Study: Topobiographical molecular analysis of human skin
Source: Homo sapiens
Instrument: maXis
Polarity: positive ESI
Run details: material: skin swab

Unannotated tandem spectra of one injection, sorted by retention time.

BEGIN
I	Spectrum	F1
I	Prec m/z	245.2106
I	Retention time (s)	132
95.049, 9
96.054, 10
109.106, 9
116.974, 9
129.064, 23
132.103, 47
133.106, 15
151.110, 9
153.091, 21
166.089, 9
187.094, 15
197.128, 100
198.135, 23
199.172, 8
207.136, 8
209.113, 12
221.121, 9
243.133, 19
END

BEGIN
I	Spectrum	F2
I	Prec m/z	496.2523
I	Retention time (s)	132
115.039, 16
125.060, 25
127.041, 13
133.050, 23
139.041, 15
152.047, 12
153.056, 15
155.032, 13
185.081, 100
186.085, 17
194.058, 17
195.061, 15
197.085, 16
209.081, 33
227.090, 47
281.102, 45
299.111, 28
317.130, 23
END

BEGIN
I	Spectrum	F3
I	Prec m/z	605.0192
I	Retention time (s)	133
143.117, 38
145.061, 45
182.083, 41
253.164, 45
271.131, 36
280.132, 55
286.128, 47
328.143, 41
337.158, 41
365.134, 100
422.201, 39
485.737, 36
494.234, 51
512.248, 67
523.250, 47
559.257, 37
598.957, 55
599.282, 42
END

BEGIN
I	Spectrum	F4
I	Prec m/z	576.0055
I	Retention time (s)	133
145.058, 47
205.094, 43
227.114, 42
244.089, 45
244.146, 40
253.169, 42
291.085, 40
337.106, 81
340.200, 44
365.136, 100
366.141, 44
378.689, 43
451.218, 68
470.226, 50
479.718, 49
558.289, 52
570.274, 66
570.619, 60
END

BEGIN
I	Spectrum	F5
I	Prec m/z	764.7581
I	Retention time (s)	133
99.056, 13
117.066, 13
136.078, 15
227.106, 13
288.193, 13
356.656, 13
476.728, 14
501.157, 27
502.160, 15
512.254, 12
599.625, 15
604.960, 97
605.295, 100
605.628, 55
605.952, 22
723.942, 14
730.323, 38
731.323, 15
END

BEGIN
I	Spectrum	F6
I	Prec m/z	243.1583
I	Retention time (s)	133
94.052, 8
95.048, 9
107.062, 9
121.030, 8
129.066, 22
132.102, 44
133.104, 9
147.116, 9
151.076, 9
155.083, 8
185.081, 8
197.127, 100
198.130, 22
209.111, 8
211.163, 9
225.129, 8
227.109, 8
243.162, 11
END

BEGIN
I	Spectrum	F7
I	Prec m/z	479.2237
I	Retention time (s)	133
153.054, 17
154.063, 20
167.072, 18
179.035, 18
182.060, 28
185.080, 38
186.083, 13
194.057, 20
197.080, 40
209.081, 74
227.093, 100
251.092, 44
263.092, 26
275.094, 14
281.102, 52
299.114, 27
311.116, 18
317.126, 23
END

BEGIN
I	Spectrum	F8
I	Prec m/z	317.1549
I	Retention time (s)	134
105.034, 39
149.060, 100
150.064, 25
178.062, 20
182.058, 31
185.079, 26
194.058, 78
195.061, 24
197.081, 57
203.070, 24
205.118, 24
209.082, 76
223.094, 23
227.091, 38
235.096, 42
251.092, 24
263.090, 48
281.102, 52
END

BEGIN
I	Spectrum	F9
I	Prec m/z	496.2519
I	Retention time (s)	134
125.059, 7
126.062, 7
133.048, 8
153.053, 21
154.062, 8
182.053, 9
185.081, 100
186.084, 13
194.055, 8
209.083, 36
227.092, 17
251.091, 8
281.105, 26
282.106, 11
299.115, 12
317.125, 18
337.109, 6
347.132, 8
END

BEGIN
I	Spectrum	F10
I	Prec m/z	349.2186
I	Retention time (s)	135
95.011, 4
110.040, 4
111.045, 5
125.060, 20
139.038, 6
151.099, 4
153.055, 11
154.062, 8
165.070, 4
170.056, 6
185.081, 100
186.085, 14
187.109, 6
211.076, 8
253.086, 4
275.105, 5
293.116, 6
333.306, 4
END

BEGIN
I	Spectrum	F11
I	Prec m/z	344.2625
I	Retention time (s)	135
105.034, 26
125.059, 8
133.085, 24
153.052, 10
154.064, 10
163.075, 51
164.077, 11
177.114, 27
185.081, 34
187.108, 13
197.092, 11
214.117, 16
221.139, 11
239.148, 10
246.146, 14
283.180, 7
327.202, 100
328.201, 19
END

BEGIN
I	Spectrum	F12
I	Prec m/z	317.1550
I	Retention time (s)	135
105.034, 56
106.037, 14
123.046, 16
129.102, 12
149.059, 100
150.062, 29
151.062, 12
167.072, 16
181.046, 11
182.058, 12
192.082, 14
194.056, 34
195.067, 14
197.079, 45
209.083, 60
227.092, 38
263.093, 52
281.103, 36
END

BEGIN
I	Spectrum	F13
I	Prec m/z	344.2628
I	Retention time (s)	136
105.033, 18
106.037, 6
133.086, 42
163.076, 34
164.077, 4
177.112, 24
178.115, 4
187.108, 8
195.124, 5
212.097, 3
215.104, 9
221.137, 4
239.149, 7
247.129, 7
283.175, 5
327.201, 100
328.201, 9
329.205, 6
END

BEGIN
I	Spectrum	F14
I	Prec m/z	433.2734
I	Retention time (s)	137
115.054, 6
141.107, 6
154.064, 6
175.069, 9
185.060, 8
203.067, 13
231.170, 50
232.176, 8
256.131, 13
257.136, 10
274.142, 9
284.124, 100
285.126, 18
296.092, 6
302.135, 49
303.137, 9
367.899, 7
415.216, 15
END

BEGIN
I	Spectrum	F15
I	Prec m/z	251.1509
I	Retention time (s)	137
93.044, 50
107.049, 62
129.073, 48
140.067, 55
140.103, 57
155.021, 57
165.088, 62
173.097, 57
186.108, 62
191.069, 100
209.079, 55
217.103, 55
218.116, 52
220.058, 60
229.022, 50
229.076, 60
231.069, 71
249.113, 57
END

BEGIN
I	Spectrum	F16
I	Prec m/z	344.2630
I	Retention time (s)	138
105.034, 30
131.071, 3
133.086, 46
134.089, 5
149.062, 4
163.076, 72
164.079, 12
177.111, 20
215.102, 4
219.130, 4
221.136, 10
239.149, 7
264.115, 3
273.115, 4
283.179, 6
287.733, 4
327.201, 100
328.208, 15
END

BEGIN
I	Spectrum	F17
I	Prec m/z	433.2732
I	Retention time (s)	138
110.071, 13
132.099, 10
137.095, 10
159.114, 10
169.082, 9
175.068, 8
185.055, 18
188.104, 8
203.068, 8
231.171, 20
256.133, 10
262.042, 8
284.123, 100
285.127, 14
302.133, 44
303.138, 9
310.117, 10
394.177, 10
END

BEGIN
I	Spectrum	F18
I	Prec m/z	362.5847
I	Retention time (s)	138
105.033, 72
106.037, 15
129.103, 17
131.080, 11
140.072, 10
143.118, 29
158.083, 9
163.076, 100
165.082, 20
171.112, 15
173.094, 10
185.138, 9
213.159, 19
250.079, 15
336.206, 10
338.869, 11
339.204, 22
343.154, 34
END

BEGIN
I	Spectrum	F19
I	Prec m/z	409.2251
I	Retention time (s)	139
105.037, 67
107.086, 60
143.124, 60
149.074, 60
228.135, 57
235.088, 65
239.025, 62
251.079, 65
264.099, 62
315.144, 62
354.220, 60
379.722, 60
383.677, 62
390.695, 60
406.171, 62
406.672, 65
407.187, 100
407.703, 70
END

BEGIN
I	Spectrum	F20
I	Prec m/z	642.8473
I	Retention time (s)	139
117.067, 52
127.084, 51
145.061, 40
159.092, 100
160.095, 47
184.073, 38
185.073, 38
187.089, 39
202.080, 41
226.077, 39
244.100, 64
279.132, 40
314.142, 84
337.106, 48
418.210, 41
469.174, 42
473.244, 40
634.284, 39
END

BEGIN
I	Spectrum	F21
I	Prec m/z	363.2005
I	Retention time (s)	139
105.032, 100
106.037, 39
109.064, 28
121.083, 34
143.119, 28
145.095, 38
163.074, 67
164.079, 65
186.092, 32
222.078, 29
234.150, 29
249.103, 30
251.109, 33
257.083, 32
292.161, 30
313.108, 37
344.189, 29
350.220, 29
END

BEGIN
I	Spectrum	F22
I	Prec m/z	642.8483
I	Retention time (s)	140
130.063, 50
136.076, 39
145.058, 40
159.092, 100
184.071, 56
202.086, 36
243.113, 41
244.086, 36
244.107, 34
274.115, 33
279.130, 41
281.091, 35
315.134, 30
328.130, 38
332.152, 31
365.141, 34
590.290, 40
641.281, 34
END

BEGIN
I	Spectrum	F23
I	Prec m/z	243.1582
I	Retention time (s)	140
109.104, 7
119.048, 7
123.082, 7
129.065, 11
132.102, 67
141.066, 15
144.098, 11
153.090, 13
161.122, 7
169.121, 9
181.084, 7
197.128, 100
198.131, 13
207.132, 7
209.114, 9
211.135, 12
224.111, 7
241.142, 50
END

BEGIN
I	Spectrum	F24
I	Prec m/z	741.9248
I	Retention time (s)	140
129.100, 33
184.068, 56
229.093, 53
241.094, 46
244.139, 38
257.162, 38
298.114, 40
325.126, 60
365.145, 43
371.206, 46
381.173, 36
382.146, 99
397.150, 55
400.158, 39
411.207, 46
485.248, 40
495.227, 100
513.243, 52
END

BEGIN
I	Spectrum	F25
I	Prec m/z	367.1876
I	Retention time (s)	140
91.053, 3
96.060, 3
111.077, 3
121.040, 9
138.014, 3
139.047, 10
149.064, 3
151.049, 3
156.137, 3
186.133, 3
243.101, 7
249.123, 3
279.179, 4
304.169, 9
321.151, 3
323.150, 5
349.133, 5
365.136, 100
END

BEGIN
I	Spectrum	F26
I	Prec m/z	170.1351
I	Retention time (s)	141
94.073, 5
96.042, 5
102.951, 5
107.087, 13
110.063, 6
112.075, 11
123.081, 8
124.988, 6
127.998, 5
133.065, 5
134.094, 11
137.020, 6
141.055, 7
151.029, 7
152.106, 100
153.109, 24
163.112, 5
168.077, 7
END

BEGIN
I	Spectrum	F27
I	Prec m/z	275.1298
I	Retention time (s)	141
110.065, 8
128.063, 8
129.069, 18
130.065, 21
142.066, 9
155.063, 9
156.081, 18
157.083, 8
159.092, 51
167.069, 7
168.080, 9
184.076, 22
202.086, 100
203.088, 12
229.099, 12
231.109, 8
240.074, 7
258.076, 27
END

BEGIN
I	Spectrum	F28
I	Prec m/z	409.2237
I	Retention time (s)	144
106.027, 26
122.073, 28
132.058, 29
140.004, 27
152.148, 26
190.095, 28
196.062, 30
201.127, 27
233.117, 26
237.083, 27
239.976, 26
247.135, 26
250.073, 43
251.106, 30
278.162, 34
280.105, 30
312.165, 29
407.185, 100
END

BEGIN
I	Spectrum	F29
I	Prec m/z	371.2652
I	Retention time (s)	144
89.058, 7
120.091, 6
131.072, 9
133.086, 100
134.091, 9
159.087, 6
177.111, 42
213.083, 10
221.140, 19
239.142, 8
259.070, 6
265.157, 16
301.118, 7
309.188, 7
326.173, 11
327.198, 12
334.146, 6
363.705, 7
END

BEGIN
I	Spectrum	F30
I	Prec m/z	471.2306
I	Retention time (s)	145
133.104, 57
146.064, 57
155.048, 57
182.049, 68
209.086, 89
243.087, 55
247.137, 59
262.093, 68
281.144, 55
287.146, 57
351.195, 57
355.239, 100
381.041, 59
384.721, 64
410.873, 66
421.700, 61
425.879, 57
464.569, 64
END

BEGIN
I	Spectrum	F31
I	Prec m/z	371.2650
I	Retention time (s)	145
132.099, 11
133.086, 100
167.092, 7
177.112, 68
196.087, 7
204.136, 7
218.113, 7
221.137, 22
227.181, 7
228.081, 7
239.148, 14
265.155, 9
283.178, 10
298.049, 7
327.198, 10
365.839, 8
369.134, 12
369.307, 8
END

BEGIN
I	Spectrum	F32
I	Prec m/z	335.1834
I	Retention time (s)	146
110.070, 32
120.083, 32
149.061, 100
150.063, 68
151.081, 35
159.090, 51
166.085, 53
171.116, 82
183.150, 35
191.066, 36
195.100, 36
202.111, 51
211.091, 32
223.834, 34
233.069, 32
244.114, 35
250.124, 36
333.151, 38
END

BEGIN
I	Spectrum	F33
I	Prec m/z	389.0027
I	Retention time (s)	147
110.072, 16
126.055, 9
129.104, 16
132.101, 9
139.087, 8
159.113, 13
252.135, 11
253.093, 12
270.145, 13
280.131, 17
298.141, 15
371.228, 20
372.236, 8
379.953, 11
384.460, 100
384.713, 99
384.964, 36
385.215, 14
END

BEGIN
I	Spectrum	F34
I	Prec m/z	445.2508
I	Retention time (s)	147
147.081, 4
187.113, 4
193.086, 5
211.112, 3
247.133, 18
248.137, 3
265.144, 100
266.146, 15
END

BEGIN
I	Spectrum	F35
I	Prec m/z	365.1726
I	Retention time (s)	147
97.044, 49
103.047, 53
123.086, 51
158.061, 51
163.150, 51
173.128, 51
193.083, 58
197.113, 53
209.100, 53
242.074, 60
242.141, 56
260.092, 62
293.157, 53
311.761, 56
325.688, 64
342.185, 53
349.139, 100
363.191, 64
END

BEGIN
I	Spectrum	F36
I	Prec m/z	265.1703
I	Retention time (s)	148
111.046, 78
115.053, 42
130.075, 30
145.063, 39
145.099, 31
159.078, 66
159.119, 37
171.085, 35
175.075, 62
187.112, 30
189.091, 34
193.085, 100
197.068, 30
201.128, 38
211.114, 34
229.123, 36
247.134, 64
251.085, 30
END

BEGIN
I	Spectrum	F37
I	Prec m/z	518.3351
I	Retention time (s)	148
129.104, 86
145.067, 51
171.076, 53
171.159, 55
180.066, 51
181.043, 67
194.046, 61
196.109, 51
227.082, 53
253.089, 100
265.170, 53
279.074, 55
299.221, 51
343.107, 61
473.240, 80
495.657, 51
503.513, 55
514.958, 65
END

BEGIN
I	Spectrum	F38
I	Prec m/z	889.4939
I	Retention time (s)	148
183.116, 6
193.086, 10
194.090, 8
201.126, 7
202.141, 5
217.125, 10
229.122, 10
247.134, 18
254.118, 6
265.144, 100
266.146, 15
283.155, 33
329.185, 5
427.202, 7
445.208, 35
446.208, 15
472.172, 5
533.512, 5
END

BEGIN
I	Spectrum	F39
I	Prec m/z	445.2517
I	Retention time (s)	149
217.121, 5
235.133, 4
247.134, 19
248.137, 4
265.144, 100
266.146, 12
END

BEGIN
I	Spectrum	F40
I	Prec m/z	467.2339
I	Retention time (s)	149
136.089, 58
139.050, 53
180.064, 63
187.072, 56
214.068, 60
261.115, 60
267.161, 56
283.114, 56
328.201, 58
337.099, 100
340.158, 56
351.840, 79
376.220, 58
392.237, 63
392.737, 60
427.242, 58
440.018, 74
442.160, 67
END

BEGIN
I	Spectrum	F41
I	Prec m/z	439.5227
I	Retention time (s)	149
106.050, 66
110.071, 58
116.033, 23
129.101, 57
141.101, 20
186.126, 23
189.090, 22
221.075, 20
237.135, 21
315.210, 32
408.972, 28
425.202, 23
430.470, 61
430.720, 100
430.974, 30
434.975, 66
435.226, 56
437.203, 24
END

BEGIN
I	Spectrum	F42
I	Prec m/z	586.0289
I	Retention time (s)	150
110.070, 100
126.053, 38
129.102, 96
144.074, 36
187.109, 40
189.090, 69
199.071, 51
217.078, 38
253.088, 35
268.160, 38
285.153, 47
323.146, 37
352.164, 68
365.131, 39
480.227, 36
480.581, 38
583.202, 46
584.298, 54
END

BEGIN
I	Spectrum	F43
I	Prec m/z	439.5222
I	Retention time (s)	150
106.051, 37
129.102, 62
141.104, 33
187.102, 28
203.067, 36
221.074, 50
244.132, 35
263.145, 30
281.134, 32
298.143, 31
334.156, 29
430.722, 58
430.968, 44
434.980, 47
435.227, 100
435.475, 44
437.223, 44
439.517, 48
END

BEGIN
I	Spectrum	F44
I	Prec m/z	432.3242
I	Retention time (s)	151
133.086, 33
134.090, 5
177.113, 25
178.114, 3
187.073, 3
221.138, 13
265.164, 11
283.176, 4
309.194, 7
327.202, 8
328.198, 3
371.228, 6
372.226, 3
415.254, 100
416.257, 24
417.259, 5
END

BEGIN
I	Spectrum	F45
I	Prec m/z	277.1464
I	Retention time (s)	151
103.052, 30
105.065, 8
115.041, 12
120.080, 72
135.920, 10
143.079, 10
146.045, 9
149.020, 8
155.058, 9
166.086, 100
167.093, 18
211.115, 8
223.130, 13
231.113, 68
232.114, 24
251.081, 9
261.186, 9
264.073, 10
END

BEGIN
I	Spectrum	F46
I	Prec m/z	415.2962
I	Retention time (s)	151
118.089, 5
126.073, 5
131.070, 5
133.086, 100
134.089, 7
142.945, 6
167.020, 5
177.113, 47
186.122, 5
221.137, 20
239.149, 14
250.090, 5
265.163, 8
283.174, 5
327.198, 13
371.233, 8
372.159, 5
389.199, 6
END

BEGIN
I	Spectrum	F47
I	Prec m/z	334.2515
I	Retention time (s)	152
102.053, 7
106.038, 6
129.064, 9
147.077, 25
149.059, 45
150.064, 7
160.133, 100
161.138, 12
173.127, 18
175.071, 23
197.128, 5
201.122, 8
215.126, 19
247.166, 44
248.170, 9
270.145, 7
277.118, 5
316.188, 15
END

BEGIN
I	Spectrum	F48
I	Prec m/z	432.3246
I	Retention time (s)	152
133.086, 26
177.112, 18
221.139, 8
265.166, 3
327.202, 5
371.226, 5
415.255, 100
416.258, 15
417.256, 3
END

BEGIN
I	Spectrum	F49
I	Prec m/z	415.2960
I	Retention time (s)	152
90.067, 5
129.102, 5
132.104, 7
133.086, 100
134.089, 6
173.126, 5
177.112, 85
178.115, 12
179.118, 9
196.070, 5
221.139, 25
265.163, 16
283.176, 11
306.086, 5
309.185, 11
327.201, 7
351.117, 5
372.226, 6
END

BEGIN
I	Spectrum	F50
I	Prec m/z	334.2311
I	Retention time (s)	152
105.033, 10
129.067, 8
129.107, 7
147.076, 24
149.060, 41
160.134, 100
161.139, 11
173.128, 16
175.071, 26
215.127, 11
245.150, 9
247.164, 41
248.180, 16
257.146, 8
270.143, 13
293.042, 6
315.186, 9
316.189, 10
END

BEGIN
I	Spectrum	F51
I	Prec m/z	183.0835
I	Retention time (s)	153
95.049, 29
107.014, 8
122.034, 7
123.045, 100
123.081, 14
124.047, 10
125.023, 23
132.976, 7
139.055, 10
140.046, 42
141.050, 12
151.054, 7
155.073, 66
156.074, 13
158.116, 10
162.047, 7
177.973, 7
181.049, 9
END

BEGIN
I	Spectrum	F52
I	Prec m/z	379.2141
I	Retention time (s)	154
102.091, 84
110.071, 72
125.121, 75
163.080, 81
189.072, 78
192.013, 75
217.089, 72
224.087, 72
229.058, 88
236.089, 81
245.090, 72
250.084, 72
279.124, 72
292.946, 75
303.047, 72
323.217, 72
377.182, 100
377.270, 81
END

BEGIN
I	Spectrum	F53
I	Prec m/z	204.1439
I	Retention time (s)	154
97.989, 7
130.118, 7
132.104, 19
137.065, 7
141.111, 9
143.109, 25
144.114, 12
150.085, 9
150.924, 8
157.065, 8
158.118, 100
159.121, 12
160.076, 8
171.125, 8
182.110, 8
184.092, 9
189.131, 9
202.180, 16
END

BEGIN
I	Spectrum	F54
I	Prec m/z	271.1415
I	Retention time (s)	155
93.067, 65
129.059, 57
145.100, 65
153.069, 85
159.117, 57
168.054, 65
177.053, 67
184.141, 72
188.991, 57
189.095, 62
195.062, 72
211.086, 57
226.178, 60
235.143, 60
235.207, 60
237.111, 100
239.061, 57
247.029, 80
END

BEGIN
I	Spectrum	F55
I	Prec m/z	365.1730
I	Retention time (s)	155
105.037, 7
118.054, 7
120.137, 8
146.100, 8
150.066, 14
159.059, 8
167.071, 9
168.067, 9
203.083, 8
234.126, 41
235.125, 10
239.077, 8
243.102, 19
249.069, 8
318.129, 8
329.138, 12
347.161, 8
363.199, 100
END

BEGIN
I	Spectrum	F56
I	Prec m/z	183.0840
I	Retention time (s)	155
95.049, 12
123.044, 100
124.048, 13
125.028, 5
125.058, 8
127.039, 7
135.077, 4
140.047, 12
141.052, 4
147.079, 4
153.056, 17
154.060, 14
155.071, 47
156.040, 5
165.058, 4
169.050, 4
170.057, 13
181.047, 6
END

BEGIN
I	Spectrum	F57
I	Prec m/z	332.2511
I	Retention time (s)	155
105.035, 15
105.077, 7
107.052, 10
132.102, 11
149.060, 100
150.064, 9
173.129, 94
174.130, 8
189.091, 10
201.123, 71
202.123, 8
219.133, 6
239.129, 9
245.185, 16
271.150, 8
303.099, 6
307.189, 6
327.718, 6
END

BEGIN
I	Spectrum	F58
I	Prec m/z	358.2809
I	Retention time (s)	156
105.033, 30
127.075, 5
146.038, 5
163.023, 6
163.075, 100
164.076, 9
167.110, 6
177.112, 6
181.052, 5
215.078, 5
215.143, 5
226.068, 5
265.075, 6
268.089, 7
273.115, 6
302.182, 5
341.216, 9
356.207, 7
END

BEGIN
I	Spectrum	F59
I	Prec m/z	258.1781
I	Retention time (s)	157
95.084, 60
107.062, 55
110.071, 52
111.081, 100
127.111, 64
141.963, 67
159.062, 64
161.130, 62
166.086, 64
171.123, 57
217.086, 55
223.097, 64
229.157, 55
239.165, 90
243.131, 62
246.153, 60
247.030, 62
249.106, 55
END

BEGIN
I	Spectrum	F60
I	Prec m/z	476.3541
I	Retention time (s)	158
133.086, 24
177.113, 20
221.140, 11
265.164, 9
309.190, 4
415.254, 6
459.280, 100
460.284, 24
END

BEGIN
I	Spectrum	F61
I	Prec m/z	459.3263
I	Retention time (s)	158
89.058, 3
131.071, 6
133.087, 100
134.090, 5
175.097, 4
177.112, 68
178.115, 10
221.138, 20
225.108, 4
265.166, 8
266.163, 3
283.175, 5
309.190, 5
371.228, 6
415.255, 6
416.260, 5
END

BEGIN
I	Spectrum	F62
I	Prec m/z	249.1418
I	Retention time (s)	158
95.084, 48
105.039, 50
109.066, 50
117.054, 50
139.050, 60
141.070, 56
158.078, 54
161.071, 48
173.097, 54
173.121, 56
189.042, 50
193.089, 48
198.771, 50
203.063, 48
209.056, 54
230.118, 54
233.070, 100
234.120, 56
END

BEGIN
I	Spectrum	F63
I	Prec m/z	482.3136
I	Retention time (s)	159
95.092, 57
105.033, 100
130.069, 62
139.078, 55
159.095, 67
167.012, 55
190.066, 57
227.073, 57
249.059, 57
253.101, 62
304.207, 57
325.132, 79
375.184, 62
399.186, 57
417.302, 67
448.710, 60
480.181, 64
480.782, 64
END

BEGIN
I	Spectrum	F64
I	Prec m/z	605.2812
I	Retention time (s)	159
113.108, 22
167.071, 23
187.075, 32
249.116, 53
250.119, 42
251.116, 37
258.152, 22
267.155, 27
268.126, 30
291.054, 24
314.146, 22
360.142, 26
365.136, 77
472.237, 23
554.255, 23
602.208, 100
602.713, 50
603.228, 43
END

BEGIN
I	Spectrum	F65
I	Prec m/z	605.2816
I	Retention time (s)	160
201.131, 31
249.113, 49
250.122, 45
265.133, 33
267.157, 33
270.051, 31
279.149, 29
293.132, 48
319.141, 28
328.090, 29
337.106, 44
350.216, 31
365.135, 100
530.101, 38
580.250, 33
602.207, 66
602.719, 47
603.225, 48
END

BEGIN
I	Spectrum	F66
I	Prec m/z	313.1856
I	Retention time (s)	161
91.051, 11
103.051, 18
105.034, 28
117.070, 8
119.076, 7
120.081, 100
121.083, 17
131.084, 8
149.060, 99
151.040, 20
166.088, 15
167.106, 9
212.077, 7
235.082, 7
251.105, 10
279.139, 12
289.147, 7
311.151, 12
END

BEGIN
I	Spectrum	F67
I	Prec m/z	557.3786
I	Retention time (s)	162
133.083, 39
153.057, 43
181.051, 100
182.060, 30
186.127, 28
201.122, 69
214.126, 36
247.133, 29
293.113, 29
298.169, 28
337.107, 31
343.102, 39
370.208, 48
370.252, 38
394.153, 30
410.317, 29
555.296, 59
555.631, 38
END

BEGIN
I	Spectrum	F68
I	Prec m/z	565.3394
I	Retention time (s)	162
116.071, 44
129.104, 42
136.072, 42
159.087, 42
171.089, 46
171.115, 42
205.094, 47
219.103, 74
337.105, 51
347.072, 44
365.131, 100
405.142, 44
448.225, 56
487.918, 47
499.946, 49
502.915, 44
531.525, 46
561.977, 51
END

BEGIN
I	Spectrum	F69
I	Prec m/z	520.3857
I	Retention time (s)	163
133.086, 18
134.091, 3
175.098, 4
177.112, 16
221.138, 10
265.165, 7
309.191, 7
371.226, 5
415.252, 6
459.280, 7
503.306, 100
504.310, 28
505.314, 7
END

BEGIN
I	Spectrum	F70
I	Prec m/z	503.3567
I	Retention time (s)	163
131.070, 6
133.086, 100
134.089, 9
175.095, 11
177.112, 62
178.115, 10
185.052, 5
221.138, 40
265.164, 22
267.179, 8
283.173, 11
309.191, 10
310.190, 5
328.204, 7
353.211, 8
397.242, 6
415.253, 8
459.277, 11
END

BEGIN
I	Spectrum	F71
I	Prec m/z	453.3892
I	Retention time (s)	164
103.033, 26
114.091, 74
143.117, 25
155.069, 25
171.097, 28
181.049, 63
185.076, 25
186.053, 27
209.083, 40
209.162, 57
227.093, 100
241.144, 35
283.687, 29
368.139, 27
435.326, 34
450.738, 26
451.181, 27
451.252, 46
END

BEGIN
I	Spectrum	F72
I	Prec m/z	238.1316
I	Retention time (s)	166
103.054, 15
105.032, 4
120.081, 100
121.083, 8
132.088, 3
149.060, 4
163.076, 4
166.085, 29
192.102, 50
193.103, 10
219.101, 4
END

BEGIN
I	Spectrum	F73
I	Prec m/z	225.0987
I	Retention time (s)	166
105.041, 5
107.045, 6
109.064, 10
115.056, 5
119.049, 8
147.044, 17
148.049, 8
149.020, 5
149.096, 9
153.091, 5
167.104, 7
175.039, 34
176.041, 8
192.040, 5
193.053, 6
207.066, 100
208.069, 9
209.154, 5
END

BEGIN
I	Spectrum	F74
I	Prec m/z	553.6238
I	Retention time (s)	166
129.101, 100
143.119, 71
181.053, 33
183.115, 38
202.128, 35
203.110, 29
212.094, 33
226.089, 41
226.121, 29
247.125, 40
299.162, 38
309.166, 49
323.174, 32
324.212, 32
337.106, 30
365.135, 68
443.268, 31
481.271, 33
END
